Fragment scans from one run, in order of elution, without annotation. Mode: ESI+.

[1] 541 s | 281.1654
[121.0267, 31] [122.0318, 45] [149.0229, 577] [150.0263, 835] [151.0282, 999] [205.0891, 31] [206.0880, 92] [207.0909, 172] [281.1677, 265].

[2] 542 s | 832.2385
[147.0634, 10] [207.0308, 12] [221.0835, 37] [266.9973, 13] [281.0503, 64] [295.1040, 7] [341.0185, 26] [355.0700, 221] [400.9839, 12] [415.0398, 24] [429.0851, 38] [489.0550, 6] [503.1024, 28] [503.1237, 12] [533.4554, 6] [549.0234, 7] [559.4407, 7] [563.4717, 11] [575.4983, 6] [577.1058, 6] [577.1293, 10] [691.6451, 5] [772.5951, 12] [772.6107, 7] [815.2123, 15] [815.6873, 15] [829.5965, 7] [832.2391, 999].

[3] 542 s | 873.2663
[59.0616, 39] [184.0721, 27] [263.2366, 7] [337.2657, 6] [549.4595, 21] [550.4641, 8] [550.4955, 11] [566.5023, 11] [573.4950, 43] [574.4966, 11] [575.4633, 8] [575.4948, 49] [575.5196, 19] [576.5133, 11] [590.5087, 11] [591.5056, 25] [601.5193, 101] [688.6187, 13] [786.5882, 41] [813.5784, 19] [813.6185, 10] [815.6770, 29] [838.6874, 41] [838.7081, 28] [855.7253, 43] [856.7136, 18] [869.6812, 17] [869.7067, 44] [869.7327, 38] [869.7831, 10] [873.2632, 999].

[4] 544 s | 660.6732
[191.1782, 7] [259.2444, 8] [262.2501, 9] [263.2538, 13] [266.2812, 98] [269.2241, 10] [284.2855, 19] [290.2913, 11] [294.3134, 15] [301.1349, 6] [312.3247, 7] [339.2950, 32] [359.3661, 7] [387.3553, 7] [387.3755, 7] [394.4074, 15] [625.5305, 15] [625.5635, 15] [625.6030, 67] [640.5963, 9] [642.6532, 313] [643.4805, 16] [643.5317, 24] [643.5581, 14] [643.6058, 16] [658.4391, 16] [658.4898, 6] [660.6656, 999].

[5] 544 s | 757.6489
[59.0617, 24] [184.0788, 6] [367.2430, 14] [384.3395, 25] [458.3398, 19] [604.5385, 9] [604.5510, 12] [604.5620, 6] [672.6376, 25] [675.6096, 9] [675.6475, 101] [697.4688, 9] [697.5601, 6] [698.4811, 6] [699.6178, 13] [722.6304, 13] [757.6476, 999].

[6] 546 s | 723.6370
[59.0632, 21] [396.3179, 13] [409.3274, 14] [410.3433, 18] [423.3446, 164] [424.3515, 240] [450.3710, 20] [452.3842, 22] [453.3938, 12] [454.4016, 18] [495.2632, 24] [495.4912, 13] [505.5142, 11] [522.5109, 15] [522.5302, 42] [523.5289, 95] [541.5424, 34] [551.3069, 16] [551.3288, 17] [590.5296, 13] [603.5372, 51] [604.5410, 238] [607.3871, 41] [618.5552, 25] [625.5034, 17] [632.5928, 14] [646.6335, 18] [646.6655, 13] [647.6417, 20] [663.4509, 150] [688.6129, 47] [705.6722, 18] [705.7009, 55] [706.4897, 14] [706.6195, 37] [723.6401, 999].

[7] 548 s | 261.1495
[98.9756, 999] [99.9770, 196] [140.0033, 88] [140.9619, 93] [140.9795, 124] [141.0130, 217] [158.9997, 181] [159.0343, 362] [160.0091, 165] [160.0377, 165] [201.0415, 111] [201.0625, 185] [220.1066, 39] [242.9525, 122] [243.1307, 122] [261.1522, 190].

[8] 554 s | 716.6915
[59.0625, 168] [339.2912, 9] [445.2012, 5] [575.5002, 57] [601.5131, 20] [609.2595, 11] [699.5713, 12] [699.6058, 36] [714.2842, 7] [716.6899, 999].

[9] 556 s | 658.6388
[360.3509, 160] [640.6287, 999] [658.6441, 118].

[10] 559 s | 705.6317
[184.0736, 23] [265.2549, 15] [311.2566, 56] [313.2775, 18] [339.2921, 102] [349.3533, 21] [377.3815, 17] [423.3846, 176] [451.4188, 114] [613.5737, 19] [687.6321, 608] [688.5458, 16] [705.6312, 999].

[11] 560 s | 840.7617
[521.4576, 32] [523.4728, 114] [549.4874, 952] [550.4901, 33] [551.5031, 999] [567.4965, 51] [577.5176, 91] [578.5197, 84] [579.5274, 111] [805.7258, 188] [823.7380, 252] [840.7625, 517].

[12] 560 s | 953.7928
[59.0623, 10] [184.0741, 6] [279.1667, 8] [339.2871, 7] [604.5331, 5] [608.5200, 12] [622.3194, 15] [630.5235, 9] [640.6250, 12] [665.5385, 5] [675.6957, 6] [745.5798, 9] [823.5784, 6] [846.5486, 8] [868.6929, 6] [868.7195, 11] [871.7335, 145] [871.7676, 31] [871.8006, 8] [876.5788, 11] [893.7539, 14] [894.6185, 6] [895.7429, 135] [895.8220, 6] [918.7499, 17] [918.7960, 13] [935.6950, 8] [935.7619, 13] [936.7352, 12] [950.7014, 23] [953.8005, 999].

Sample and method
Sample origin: Homo sapiens
Sample: genotype: PPP1R3B knockdown (shRNA); dose: 200 µM oleate for 24 h; material: HuH-7_Lok liver cell line cells; strain: HuH-7_Lok; medium: delipidated serum DMEM; treatment: BSA-oleate
Project: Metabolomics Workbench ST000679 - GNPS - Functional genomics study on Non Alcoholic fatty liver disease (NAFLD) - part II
